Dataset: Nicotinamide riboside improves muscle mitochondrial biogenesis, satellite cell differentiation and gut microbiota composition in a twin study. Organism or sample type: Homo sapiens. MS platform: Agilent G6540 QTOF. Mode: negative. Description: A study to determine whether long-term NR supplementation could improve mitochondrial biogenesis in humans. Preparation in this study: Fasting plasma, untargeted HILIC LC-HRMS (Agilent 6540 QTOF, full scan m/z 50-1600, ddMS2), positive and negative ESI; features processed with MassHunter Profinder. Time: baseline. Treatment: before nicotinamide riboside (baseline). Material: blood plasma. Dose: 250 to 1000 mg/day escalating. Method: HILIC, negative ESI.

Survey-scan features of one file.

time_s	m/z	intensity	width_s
249	740.996	8.8e2	3
249	744.995	8.7e2	10
249	857.002	8.6e2	4
249	641.000	8.3e2	9
249	574.998	8.2e2	16
249	952.995	8.1e2	4
249	818.995	8.0e2	6
249	717.008	8.0e2	7
249	555.000	1.2e3	6
249	344.987	1.2e3	9
249	542.992	1.1e3	12
249	580.998	1.1e3	40
249	697.002	1.0e3	40
249	118.993	9.9e2	26
249	653.002	9.7e2	9
249	563.000	9.7e2	9
249	510.999	9.3e2	54
249	130.087	8.7e2	3
249	665.005	8.6e2	5
249	360.989	8.6e2	8
249	785.004	8.1e2	44
250	394.989	1.1e3	17
250	494.990	1.1e3	18
250	458.998	1.1e3	4
250	386.992	1.0e3	10
250	619.002	9.8e2	15
250	428.997	9.8e2	28
250	370.997	9.7e2	21
250	415.003	9.6e2	4
250	266.990	9.5e2	13
250	735.010	9.3e2	6
250	552.999	9.3e2	18
250	694.999	9.2e2	14
250	701.004	9.1e2	39
250	594.998	9.0e2	13
250	627.000	9.0e2	28
250	767.003	8.3e2	17
250	548.999	1.2e3	19
250	623.003	1.2e3	21
250	606.999	1.1e3	20
